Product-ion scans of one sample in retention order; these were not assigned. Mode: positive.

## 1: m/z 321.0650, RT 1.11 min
- (321.0651, 100)
- (319.1413, 22)
- (312.0614, 55)
- (302.1067, 23)
- (299.0351, 20)
- (261.1249, 27)
- (256.1260, 22)
- (238.0013, 23)
- (230.1284, 22)
- (227.0504, 61)
- (218.0542, 26)
- (215.1381, 39)
- (201.1230, 33)
- (187.1403, 36)
- (152.0235, 32)
- (134.0248, 27)
- (133.0472, 22)
- (129.1047, 30)

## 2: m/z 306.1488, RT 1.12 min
- (306.1501, 100)
- (304.1567, 11)
- (304.1346, 10)
- (288.1135, 11)
- (287.1702, 11)
- (263.2387, 27)
- (253.1076, 11)
- (177.1206, 10)
- (174.0415, 17)
- (159.0739, 17)
- (143.1170, 18)
- (133.1024, 11)
- (132.0840, 23)
- (130.0885, 10)
- (118.0868, 12)
- (116.0690, 25)
- (104.0523, 21)
- (84.0826, 15)

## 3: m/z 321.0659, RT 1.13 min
- (321.0635, 100)
- (319.1177, 9)
- (317.2318, 8)
- (312.0630, 18)
- (302.1754, 9)
- (302.1354, 8)
- (285.1218, 12)
- (255.0535, 12)
- (227.0283, 9)
- (215.1405, 14)
- (201.1236, 14)
- (201.0052, 11)
- (182.0763, 9)
- (170.0327, 34)
- (161.0263, 23)
- (158.9924, 10)
- (128.0888, 8)
- (84.0828, 8)

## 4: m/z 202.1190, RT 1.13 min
- (202.1201, 47)
- (181.1369, 18)
- (179.1134, 35)
- (175.1191, 100)
- (173.9825, 49)
- (172.1068, 36)
- (156.0637, 19)
- (155.9722, 32)
- (154.9626, 15)
- (146.1156, 20)
- (144.1050, 16)
- (143.1173, 15)
- (132.1040, 34)
- (131.1007, 16)
- (130.0897, 15)
- (129.1059, 58)
- (111.0850, 17)
- (84.9597, 15)

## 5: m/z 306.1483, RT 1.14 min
- (306.1491, 100)
- (304.1487, 27)
- (299.1733, 11)
- (288.1404, 13)
- (263.2330, 17)
- (253.1161, 10)
- (223.1787, 11)
- (189.0817, 20)
- (187.0726, 25)
- (175.1214, 10)
- (174.0445, 30)
- (154.0520, 11)
- (143.1176, 13)
- (132.0843, 13)
- (130.0908, 12)
- (129.0998, 22)
- (113.0722, 10)
- (86.0982, 10)

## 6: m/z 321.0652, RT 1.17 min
- (321.0637, 100)
- (312.0592, 26)
- (303.0672, 6)
- (295.0803, 6)
- (227.0482, 17)
- (218.0418, 12)
- (215.1364, 7)
- (209.1110, 5)
- (201.1206, 13)
- (201.0034, 12)
- (189.0093, 7)
- (182.9906, 12)
- (170.0356, 6)
- (166.0089, 7)
- (158.9983, 6)
- (158.0224, 6)
- (148.0201, 9)
- (141.0951, 9)

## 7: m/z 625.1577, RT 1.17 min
- (625.1603, 100)
- (623.0294, 10)
- (622.0319, 25)
- (493.1056, 6)
- (437.1281, 6)
- (421.1694, 4)
- (420.1180, 8)
- (419.1154, 82)
- (411.1051, 3)
- (358.7534, 4)
- (339.6595, 3)
- (305.0894, 6)
- (288.0771, 4)
- (287.0739, 32)
- (213.0343, 4)
- (166.0900, 4)
- (153.0391, 9)
- (137.0457, 6)

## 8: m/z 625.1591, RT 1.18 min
- (625.1591, 100)
- (623.0294, 4)
- (622.0300, 12)
- (540.0151, 2)
- (449.0780, 2)
- (437.1247, 10)
- (420.1118, 8)
- (419.1158, 43)
- (401.1161, 2)
- (361.1066, 3)
- (352.1509, 2)
- (305.0833, 4)
- (287.0714, 18)
- (253.0721, 2)
- (196.1034, 2)
- (183.0110, 2)
- (152.0540, 3)
- (120.0817, 3)

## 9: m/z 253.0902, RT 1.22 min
- (207.0727, 3)
- (195.1185, 3)
- (175.1169, 4)
- (161.0714, 3)
- (138.0472, 7)
- (137.0448, 100)
- (136.0611, 28)
- (118.0657, 7)
- (86.0991, 2)

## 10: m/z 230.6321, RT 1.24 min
- (229.1151, 100)
- (213.1112, 17)
- (213.0222, 22)
- (212.0992, 22)
- (211.1048, 21)
- (202.1173, 65)
- (201.1228, 36)
- (194.0990, 20)
- (187.1152, 18)
- (186.0728, 17)
- (175.1143, 44)
- (175.0850, 28)
- (158.0917, 26)
- (147.1153, 19)
- (147.0946, 19)
- (110.0717, 24)
- (86.0979, 42)
- (84.9589, 21)

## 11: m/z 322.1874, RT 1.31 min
- (322.1863, 100)
- (320.1776, 9)
- (320.1105, 9)
- (305.1396, 8)
- (302.1458, 9)
- (261.0292, 11)
- (259.1572, 12)
- (231.0903, 14)
- (231.0491, 9)
- (218.1234, 10)
- (175.1204, 10)
- (149.1369, 8)
- (148.0932, 8)
- (145.0991, 13)
- (137.0136, 8)
- (129.1009, 18)
- (127.0885, 16)
- (112.0923, 13)

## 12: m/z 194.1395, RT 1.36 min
- (194.1384, 66)
- (175.1221, 78)
- (174.9649, 89)
- (172.1204, 47)
- (170.0372, 70)
- (164.9859, 100)
- (158.9958, 47)
- (158.0949, 94)
- (156.1115, 52)
- (150.9737, 83)
- (148.9892, 56)
- (142.9548, 63)
- (136.0747, 56)
- (135.0498, 50)
- (129.1029, 84)
- (123.0439, 50)
- (109.0752, 45)
- (97.0760, 56)

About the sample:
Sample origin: Mus musculus
Acquired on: maXis
Preparation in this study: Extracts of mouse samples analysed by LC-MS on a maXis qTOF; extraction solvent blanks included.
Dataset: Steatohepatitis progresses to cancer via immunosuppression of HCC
